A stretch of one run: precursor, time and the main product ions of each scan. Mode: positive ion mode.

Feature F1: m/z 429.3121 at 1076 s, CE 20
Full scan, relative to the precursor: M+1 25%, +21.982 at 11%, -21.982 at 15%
[160.031, 15], [170.122, 13], [191.070, 3], [213.040, 12], [231.948, 3], [241.042, 3], [260.774, 3], [325.308, 9], [368.181, 3], [429.314, 100]

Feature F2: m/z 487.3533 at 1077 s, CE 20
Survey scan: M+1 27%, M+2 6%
[46.064, 20], [100.114, 1], [102.916, 1], [108.050, 1], [148.082, 6], [149.095, 4], [168.919, 1], [183.958, 3], [216.915, 5], [298.967, 1], [309.721, 1], [312.115, 1], [342.056, 1], [353.257, 1], [361.409, 1], [376.253, 3], [408.409, 3], [424.418, 4], [425.389, 4], [442.321, 3], [442.400, 11], [487.355, 100]

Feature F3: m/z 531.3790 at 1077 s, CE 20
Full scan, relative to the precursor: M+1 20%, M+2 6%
[59.031, 1], [60.044, 7], [114.065, 8], [159.891, 1], [167.891, 1], [184.995, 1], [197.153, 1], [211.750, 1], [253.736, 1], [275.765, 1], [278.935, 1], [305.165, 3], [310.833, 5], [322.959, 1], [358.832, 1], [365.261, 5], [367.440, 1], [375.909, 1], [408.850, 1], [464.143, 5], [464.381, 5], [531.379, 100]

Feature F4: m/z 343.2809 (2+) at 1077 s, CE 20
[44.534, 9], [50.773, 9], [56.676, 9], [60.078, 15], [70.558, 9], [72.429, 9], [72.528, 9], [81.257, 9], [82.064, 37], [87.525, 9], [90.129, 30], [98.982, 50], [121.436, 9], [129.986, 36], [135.406, 9], [158.258, 9], [166.734, 9], [184.070, 100], [256.258, 22], [264.260, 31], [265.247, 38], [312.109, 22]

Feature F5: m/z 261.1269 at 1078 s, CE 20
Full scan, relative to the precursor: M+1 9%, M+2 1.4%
[43.054, 13], [44.978, 10], [50.944, 2], [63.919, 2], [82.883, 2], [89.906, 2], [146.018, 2], [162.091, 7], [174.949, 2], [228.067, 2], [232.916, 2], [261.128, 100]

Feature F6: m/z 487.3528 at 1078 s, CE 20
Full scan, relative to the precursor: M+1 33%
[44.057, 4], [172.100, 1], [201.063, 1], [207.146, 1], [254.297, 1], [305.756, 1], [330.322, 1], [333.753, 1], [369.425, 1], [383.276, 1], [400.019, 1], [421.816, 1], [424.390, 14], [430.204, 4], [434.873, 1], [461.796, 1], [462.137, 1], [487.352, 100]

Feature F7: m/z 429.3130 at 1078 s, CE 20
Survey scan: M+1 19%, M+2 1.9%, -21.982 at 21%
[43.054, 13], [78.959, 2], [90.973, 3], [219.910, 2], [226.951, 9], [234.872, 2], [280.231, 6], [281.854, 2], [295.804, 2], [305.778, 2], [324.718, 2], [325.303, 13], [329.135, 2], [387.222, 8], [429.310, 100]

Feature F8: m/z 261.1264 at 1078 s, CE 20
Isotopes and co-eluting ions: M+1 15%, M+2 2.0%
[99.042, 8], [110.889, 2], [187.145, 2], [230.213, 2], [249.046, 2], [261.127, 100]

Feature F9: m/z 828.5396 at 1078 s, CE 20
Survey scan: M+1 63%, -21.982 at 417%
[135.115, 16], [146.981, 44], [147.116, 15], [174.110, 19], [184.071, 100], [313.266, 17], [347.141, 18], [442.236, 15], [493.375, 15], [569.304, 14], [599.523, 15], [623.490, 14], [625.529, 19], [645.472, 35], [646.483, 35], [653.594, 15], [690.650, 13], [770.467, 19], [784.506, 18], [795.603, 15], [810.589, 22], [828.533, 72]

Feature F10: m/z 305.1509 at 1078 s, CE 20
[45.201, 2], [46.667, 2], [58.065, 21], [65.038, 5], [65.882, 2], [80.339, 2], [81.354, 2], [88.255, 2], [91.052, 18], [91.069, 2], [102.427, 2], [104.460, 2], [113.449, 2], [129.986, 23], [151.695, 2], [153.470, 6], [202.682, 2], [212.239, 13], [305.153, 100]

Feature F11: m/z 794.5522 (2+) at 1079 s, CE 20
[109.099, 13], [146.979, 62], [184.071, 100], [185.075, 17], [542.483, 35], [543.477, 19], [570.504, 13], [611.494, 47], [667.475, 13], [726.550, 13], [758.548, 17], [780.541, 16], [781.543, 14], [782.558, 23], [783.560, 15], [794.555, 47], [796.510, 15], [796.613, 17], [804.541, 25], [805.547, 13], [807.560, 12], [808.576, 28]

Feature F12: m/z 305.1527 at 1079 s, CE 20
[40.533, 4], [59.062, 16], [59.353, 13], [67.160, 4], [70.063, 4], [77.093, 4], [86.032, 18], [108.413, 4], [113.056, 17], [121.415, 4], [133.728, 4], [150.879, 6], [153.069, 4], [154.441, 4], [164.568, 4], [173.646, 4], [183.567, 9], [219.579, 4], [223.558, 4], [247.664, 5], [305.149, 100]

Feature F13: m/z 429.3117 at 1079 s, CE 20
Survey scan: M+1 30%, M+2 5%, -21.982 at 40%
[76.075, 18], [93.032, 3], [129.986, 11], [144.826, 3], [159.115, 15], [184.070, 19], [212.111, 3], [226.948, 5], [297.301, 3], [318.077, 3], [325.206, 11], [332.061, 3], [360.698, 14], [371.261, 19], [426.669, 3], [429.314, 100]

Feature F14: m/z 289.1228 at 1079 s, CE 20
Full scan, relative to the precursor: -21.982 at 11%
[91.956, 7], [92.128, 7], [105.081, 7], [207.966, 7], [219.255, 7], [268.840, 7], [273.302, 7], [278.350, 7], [278.827, 7], [283.905, 7], [289.122, 100]

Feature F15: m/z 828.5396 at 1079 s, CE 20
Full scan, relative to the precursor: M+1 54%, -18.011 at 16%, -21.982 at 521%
[55.054, 16], [146.979, 27], [147.982, 21], [184.070, 100], [335.202, 11], [344.995, 12], [557.485, 16], [596.527, 11], [623.499, 19], [645.477, 27], [662.544, 11], [666.471, 12], [725.544, 15], [734.126, 13], [769.459, 19], [784.047, 17], [809.579, 13], [809.613, 11], [810.594, 13], [813.489, 14], [826.588, 28], [828.542, 61]

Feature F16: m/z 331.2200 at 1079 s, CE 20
[88.987, 7], [215.139, 44], [229.139, 30], [258.747, 7], [278.743, 7], [301.980, 7], [310.944, 7], [331.218, 100]

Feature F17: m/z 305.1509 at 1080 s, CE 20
[60.705, 3], [83.121, 3], [118.417, 3], [146.857, 3], [163.935, 3], [172.397, 3], [189.183, 3], [212.235, 29], [214.950, 3], [219.171, 18], [236.726, 3], [274.315, 6], [289.120, 13], [305.153, 100]

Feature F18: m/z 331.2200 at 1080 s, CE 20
[62.981, 51], [71.083, 75], [86.894, 9], [130.893, 9], [135.011, 9], [236.946, 9], [242.977, 9], [248.986, 9], [259.860, 26], [268.271, 9], [299.038, 9], [299.364, 9], [331.218, 100]

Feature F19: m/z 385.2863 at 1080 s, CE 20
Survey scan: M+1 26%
[125.111, 10], [211.046, 23], [251.757, 5], [385.287, 100]

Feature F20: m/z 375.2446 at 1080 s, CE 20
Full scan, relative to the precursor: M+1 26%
[45.033, 2], [227.074, 1], [375.245, 100]

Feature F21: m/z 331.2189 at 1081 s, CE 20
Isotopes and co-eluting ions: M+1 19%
[58.063, 47], [77.007, 9], [110.148, 9], [136.829, 9], [279.852, 9], [289.831, 9], [312.910, 9], [331.220, 100]

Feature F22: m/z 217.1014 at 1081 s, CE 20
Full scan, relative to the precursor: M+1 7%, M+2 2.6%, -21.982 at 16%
[43.907, 10], [89.947, 10], [99.885, 10], [150.876, 10], [180.161, 10], [195.772, 10], [200.967, 10], [210.781, 10], [217.103, 100]

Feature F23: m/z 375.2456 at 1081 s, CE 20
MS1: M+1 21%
[45.032, 2], [89.023, 1], [137.968, 1], [249.105, 1], [296.123, 1], [301.203, 1], [304.163, 1], [375.244, 100]

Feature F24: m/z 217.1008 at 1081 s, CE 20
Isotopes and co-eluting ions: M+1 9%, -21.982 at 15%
[41.443, 100], [57.732, 100], [78.023, 100], [82.609, 100], [194.461, 100], [209.323, 100]

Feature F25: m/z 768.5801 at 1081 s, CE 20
[57.068, 16], [71.071, 9], [109.100, 9], [145.100, 10], [146.979, 44], [184.071, 100], [334.212, 7], [349.138, 7], [399.223, 9], [417.039, 9], [543.483, 9], [573.480, 11], [578.512, 8], [627.576, 11], [666.477, 17], [703.573, 7], [704.565, 9], [725.552, 23], [753.581, 9], [766.487, 10], [766.530, 10], [768.575, 56]

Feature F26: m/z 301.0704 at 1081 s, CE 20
[45.032, 100], [53.943, 22], [54.448, 22], [56.345, 76], [57.993, 22], [65.712, 22], [75.686, 22], [90.032, 22], [99.697, 22], [121.256, 22], [147.303, 24], [148.982, 22], [178.091, 22], [184.933, 78], [195.884, 22], [254.558, 22]

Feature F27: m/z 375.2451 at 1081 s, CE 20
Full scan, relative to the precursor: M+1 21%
[45.032, 2], [227.073, 3], [300.140, 2], [313.105, 1], [353.200, 2], [375.244, 100]

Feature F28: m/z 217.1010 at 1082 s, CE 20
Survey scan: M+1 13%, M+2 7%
[67.919, 100], [112.967, 100], [170.947, 100], [179.220, 100]

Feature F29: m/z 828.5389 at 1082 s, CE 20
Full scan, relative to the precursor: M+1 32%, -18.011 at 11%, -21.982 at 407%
[146.981, 61], [181.026, 13], [184.071, 71], [292.258, 18], [353.221, 13], [542.483, 9], [597.472, 11], [645.479, 57], [646.478, 27], [667.513, 11], [714.541, 10], [736.478, 13], [754.524, 10], [770.474, 9], [772.508, 14], [782.558, 19], [785.489, 13], [804.540, 11], [808.566, 19], [810.591, 12], [826.556, 24], [828.538, 100]

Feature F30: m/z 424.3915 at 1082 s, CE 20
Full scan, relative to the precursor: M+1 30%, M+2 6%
[45.033, 70], [75.024, 65], [158.133, 47], [176.173, 11], [257.167, 11], [274.246, 47], [278.208, 11], [340.314, 37], [341.205, 34], [344.123, 37], [369.331, 11], [424.387, 100]

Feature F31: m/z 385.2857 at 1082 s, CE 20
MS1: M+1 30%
[55.052, 16], [138.063, 3], [157.097, 10], [184.073, 10], [187.827, 3], [217.100, 15], [236.233, 10], [245.093, 3], [262.253, 8], [264.263, 14], [280.268, 16], [297.266, 3], [338.340, 9], [340.961, 3], [343.132, 13], [368.435, 3], [385.286, 100]

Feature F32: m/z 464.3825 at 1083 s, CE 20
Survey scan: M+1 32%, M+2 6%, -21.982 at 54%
[46.063, 2], [52.997, 1], [57.045, 2], [126.088, 1], [464.382, 100]

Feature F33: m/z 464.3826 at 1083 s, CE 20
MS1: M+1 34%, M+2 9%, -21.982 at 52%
[45.032, 2], [157.058, 1], [215.085, 1], [243.116, 1], [256.002, 1], [338.170, 1], [365.193, 1], [379.198, 1], [446.434, 1], [464.382, 100]

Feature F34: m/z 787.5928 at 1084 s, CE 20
[124.997, 4], [184.070, 100], [185.073, 11], [785.583, 6], [787.593, 13]

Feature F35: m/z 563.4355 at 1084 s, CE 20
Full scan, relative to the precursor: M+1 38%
[57.068, 5], [81.067, 1], [112.075, 6], [144.045, 1], [173.940, 1], [195.094, 16], [202.875, 1], [281.287, 3], [282.277, 7], [284.939, 1], [291.240, 3], [313.666, 1], [328.377, 1], [342.335, 1], [405.919, 1], [450.688, 1], [488.819, 1], [495.182, 4], [497.041, 5], [497.580, 1], [498.169, 1], [563.437, 100]

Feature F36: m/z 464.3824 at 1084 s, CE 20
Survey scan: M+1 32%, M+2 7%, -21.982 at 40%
[41.038, 1], [43.054, 1], [46.064, 1], [105.068, 1], [111.039, 1], [196.090, 1], [363.177, 1], [377.187, 1], [418.221, 1], [464.383, 100]

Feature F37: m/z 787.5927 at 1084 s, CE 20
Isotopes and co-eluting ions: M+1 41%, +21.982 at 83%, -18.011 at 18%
[124.998, 4], [184.071, 100], [185.073, 5], [785.576, 14], [787.592, 16]

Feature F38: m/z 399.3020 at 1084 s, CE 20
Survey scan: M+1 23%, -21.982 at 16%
[46.064, 12], [56.981, 1], [57.072, 7], [60.049, 4], [146.039, 1], [184.068, 4], [185.177, 1], [278.151, 3], [299.161, 3], [318.103, 4], [338.341, 6], [343.127, 2], [371.246, 4], [374.390, 1], [376.070, 1], [379.253, 1], [399.303, 100]

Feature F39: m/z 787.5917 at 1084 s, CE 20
[184.071, 100], [185.072, 8], [785.574, 6], [787.592, 15]

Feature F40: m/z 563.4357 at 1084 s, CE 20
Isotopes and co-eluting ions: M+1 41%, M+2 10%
[67.967, 2], [112.960, 9], [159.117, 9], [165.084, 2], [173.128, 8], [177.122, 2], [195.097, 32], [207.107, 15], [282.974, 2], [290.147, 2], [291.366, 6], [296.867, 2], [321.064, 2], [321.658, 2], [333.833, 2], [387.984, 7], [411.773, 15], [438.411, 6], [497.048, 5], [545.406, 6], [561.893, 3], [563.438, 100]

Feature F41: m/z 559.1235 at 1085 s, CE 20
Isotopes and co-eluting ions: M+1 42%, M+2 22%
[61.040, 6], [76.067, 2], [159.999, 2], [162.997, 12], [197.931, 2], [247.048, 2], [247.763, 2], [264.263, 4], [281.300, 5], [309.035, 2], [309.903, 2], [311.289, 6], [339.326, 2], [421.958, 2], [422.846, 2], [453.321, 2], [483.693, 2], [494.420, 4], [520.960, 2], [547.985, 2], [559.125, 100]

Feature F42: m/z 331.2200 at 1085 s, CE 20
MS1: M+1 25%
[44.962, 7], [45.929, 6], [58.063, 54], [117.068, 24], [129.937, 6], [241.035, 27], [314.060, 19], [331.218, 100]

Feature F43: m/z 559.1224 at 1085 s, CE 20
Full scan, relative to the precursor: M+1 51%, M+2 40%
[51.906, 2], [52.983, 2], [58.903, 2], [73.049, 12], [146.830, 2], [175.986, 2], [303.227, 7], [322.095, 2], [336.037, 2], [357.072, 5], [364.157, 8], [367.223, 2], [369.348, 9], [370.350, 6], [388.789, 2], [440.166, 2], [457.305, 2], [502.906, 2], [535.088, 2], [557.359, 3], [559.126, 100]

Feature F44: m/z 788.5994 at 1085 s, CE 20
[124.998, 7], [146.979, 6], [184.071, 100], [185.074, 13], [721.561, 5], [786.591, 26], [788.595, 10]

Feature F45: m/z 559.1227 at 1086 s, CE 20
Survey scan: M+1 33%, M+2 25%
[60.044, 10], [62.034, 1], [70.023, 1], [93.032, 1], [164.918, 4], [208.088, 1], [215.176, 4], [224.061, 2], [260.168, 1], [287.950, 6], [298.082, 4], [299.071, 5], [300.295, 1], [342.382, 1], [359.217, 5], [377.226, 6], [378.121, 1], [383.224, 1], [438.071, 1], [499.331, 5], [535.463, 1], [559.124, 100]

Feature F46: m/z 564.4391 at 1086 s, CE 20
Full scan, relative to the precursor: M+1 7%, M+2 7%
[121.946, 6], [125.133, 36], [147.113, 27], [177.109, 7], [194.970, 6], [195.097, 53], [203.172, 17], [222.181, 6], [226.946, 28], [259.235, 26], [262.248, 26], [264.263, 32], [273.328, 6], [288.009, 6], [290.125, 6], [355.926, 22], [369.346, 19], [429.291, 12], [497.044, 15], [560.555, 12], [562.390, 25], [564.440, 100]

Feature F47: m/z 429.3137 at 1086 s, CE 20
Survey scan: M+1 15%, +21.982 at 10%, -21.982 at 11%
[71.083, 22], [118.907, 4], [137.831, 4], [157.123, 4], [159.006, 19], [171.003, 17], [221.156, 12], [227.033, 4], [286.219, 4], [314.340, 4], [325.300, 15], [341.201, 6], [369.364, 19], [384.191, 4], [429.312, 100]

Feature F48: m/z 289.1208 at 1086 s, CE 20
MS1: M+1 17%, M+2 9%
[60.079, 27], [114.900, 4], [121.991, 4], [126.858, 4], [197.935, 4], [202.016, 4], [205.988, 14], [241.079, 4], [248.232, 15], [279.114, 4], [289.123, 100]

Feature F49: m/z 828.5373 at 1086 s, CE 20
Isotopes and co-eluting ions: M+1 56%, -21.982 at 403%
[133.100, 15], [146.979, 54], [147.983, 12], [175.058, 16], [175.132, 15], [184.071, 54], [225.262, 21], [274.194, 13], [312.223, 12], [526.373, 14], [552.032, 20], [557.410, 14], [624.516, 16], [640.591, 17], [645.477, 38], [647.491, 15], [650.582, 24], [771.477, 12], [773.504, 22], [795.542, 13], [806.562, 18], [828.536, 100]

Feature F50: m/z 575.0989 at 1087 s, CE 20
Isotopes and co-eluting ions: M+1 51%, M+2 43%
[40.960, 57], [70.052, 10], [117.870, 10], [123.966, 10], [128.121, 10], [165.088, 52], [189.860, 10], [192.987, 10], [195.095, 33], [282.274, 57], [349.274, 10], [365.033, 10], [376.949, 10], [406.090, 35], [439.143, 39], [464.382, 90], [465.384, 40], [485.339, 39], [516.354, 25], [573.330, 43], [573.423, 14], [575.100, 100]

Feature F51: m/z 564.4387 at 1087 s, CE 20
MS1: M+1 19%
[50.059, 4], [131.160, 9], [140.102, 4], [148.923, 10], [157.084, 14], [177.140, 26], [195.097, 26], [218.834, 4], [224.959, 4], [294.184, 4], [320.780, 21], [335.363, 11], [355.348, 12], [439.322, 4], [481.363, 4], [487.954, 4], [521.879, 4], [561.936, 4], [562.393, 14], [564.439, 100]

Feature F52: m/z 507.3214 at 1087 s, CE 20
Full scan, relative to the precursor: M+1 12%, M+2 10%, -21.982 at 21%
[160.910, 2], [187.115, 2], [191.923, 2], [229.812, 2], [232.892, 2], [279.192, 9], [290.747, 2], [334.879, 2], [340.169, 2], [394.031, 2], [441.691, 2], [507.320, 100]

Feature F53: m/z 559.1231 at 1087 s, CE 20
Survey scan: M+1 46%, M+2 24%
[190.949, 2], [200.113, 1], [210.031, 3], [226.038, 3], [268.990, 2], [297.279, 1], [307.366, 1], [323.253, 1], [331.183, 3], [358.100, 1], [389.164, 1], [418.031, 1], [453.013, 2], [499.008, 1], [526.312, 2], [549.393, 1], [557.369, 3], [557.424, 4], [559.122, 100]

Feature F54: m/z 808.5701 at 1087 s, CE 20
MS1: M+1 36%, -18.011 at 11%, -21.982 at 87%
[41.038, 4], [81.072, 4], [86.093, 9], [94.074, 5], [146.979, 69], [184.071, 100], [601.509, 7], [603.530, 6], [623.494, 5], [623.525, 4], [625.503, 13], [626.506, 8], [748.553, 4], [749.500, 8], [750.557, 5], [780.536, 7], [782.564, 5], [804.540, 7], [806.557, 36], [808.570, 65]

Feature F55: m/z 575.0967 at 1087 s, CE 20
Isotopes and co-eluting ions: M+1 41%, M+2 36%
[40.960, 21], [45.033, 38], [49.068, 4], [103.088, 4], [109.875, 4], [119.083, 17], [136.046, 38], [148.924, 14], [205.086, 18], [231.854, 4], [247.283, 4], [291.228, 10], [295.148, 11], [295.712, 4], [328.701, 4], [363.242, 9], [392.217, 4], [424.401, 4], [464.380, 14], [573.292, 15], [573.367, 9], [575.098, 100]

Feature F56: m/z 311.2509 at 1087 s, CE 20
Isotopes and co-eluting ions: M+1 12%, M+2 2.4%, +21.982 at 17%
[62.980, 85], [85.027, 51], [245.940, 11], [253.195, 11], [256.039, 11], [276.200, 21], [311.252, 100]

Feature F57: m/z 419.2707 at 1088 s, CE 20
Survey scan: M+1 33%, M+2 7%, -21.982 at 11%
[57.068, 4], [73.935, 1], [149.023, 4], [177.025, 3], [213.954, 1], [234.964, 2], [280.210, 1], [293.147, 1], [294.138, 4], [299.359, 2], [323.239, 4], [331.712, 1], [333.162, 2], [382.732, 1], [389.130, 4], [405.875, 1], [411.281, 3], [419.271, 100]

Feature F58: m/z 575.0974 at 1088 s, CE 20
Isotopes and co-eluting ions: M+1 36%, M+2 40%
[40.961, 100], [66.048, 5], [102.028, 5], [122.020, 5], [131.109, 5], [136.046, 29], [249.190, 5], [277.223, 22], [299.280, 23], [315.001, 20], [404.679, 5], [405.292, 5], [464.387, 22], [485.423, 5], [524.478, 5], [529.048, 5], [573.251, 11], [573.367, 13], [573.394, 23], [573.473, 5], [575.102, 84]

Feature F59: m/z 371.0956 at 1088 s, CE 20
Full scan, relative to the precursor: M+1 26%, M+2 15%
[45.036, 41], [55.053, 44], [56.057, 28], [57.068, 62], [61.041, 10], [73.046, 100], [91.055, 44], [109.099, 25], [117.066, 26], [128.114, 6], [184.074, 13], [208.029, 22], [223.232, 32], [250.962, 49], [257.228, 18], [260.244, 19], [266.999, 20], [285.002, 19], [287.006, 26], [311.199, 19], [355.073, 11], [357.067, 21]

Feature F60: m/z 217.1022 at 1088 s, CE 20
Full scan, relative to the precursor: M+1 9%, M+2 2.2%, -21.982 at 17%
[70.065, 54], [116.900, 12], [117.056, 49], [148.931, 47], [217.100, 100]

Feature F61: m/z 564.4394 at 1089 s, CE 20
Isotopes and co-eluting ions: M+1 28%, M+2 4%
[40.960, 7], [41.038, 17], [195.096, 68], [196.098, 11], [310.277, 11], [497.051, 7], [520.989, 8], [562.288, 3], [562.385, 4], [564.438, 100]

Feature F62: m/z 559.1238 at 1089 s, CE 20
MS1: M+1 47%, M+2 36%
[57.069, 3], [114.067, 4], [116.075, 1], [151.061, 1], [152.890, 1], [176.148, 3], [202.848, 2], [248.987, 2], [369.345, 1], [373.095, 2], [374.087, 1], [375.102, 2], [459.890, 1], [466.303, 1], [533.192, 1], [538.656, 2], [557.331, 1], [557.485, 2], [559.122, 100]

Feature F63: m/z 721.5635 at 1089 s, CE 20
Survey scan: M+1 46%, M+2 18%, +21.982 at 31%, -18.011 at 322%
[40.964, 5], [59.063, 7], [161.128, 4], [173.131, 5], [175.144, 6], [184.071, 5], [351.212, 11], [353.225, 76], [353.312, 4], [354.230, 11], [355.232, 3], [371.352, 3], [494.280, 4], [525.206, 3], [542.483, 7], [588.479, 4], [690.447, 5], [701.531, 4], [719.430, 4], [719.547, 20], [719.618, 4], [721.564, 100]

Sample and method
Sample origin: Homo sapiens
Instrument: Bruker TIMS tof MS
Study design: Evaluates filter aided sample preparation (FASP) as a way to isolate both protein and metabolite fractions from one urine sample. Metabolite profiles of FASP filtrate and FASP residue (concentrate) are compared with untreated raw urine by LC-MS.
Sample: material: urine; extract: FASP filtrate; chromatography: Reversed phase; Bruker Intensity Solo 1.8 C18-2 (2.1 × 100 mm 1.8 μm 90 Å); sample source: Urine; factor: Metabolite peak Area
Project: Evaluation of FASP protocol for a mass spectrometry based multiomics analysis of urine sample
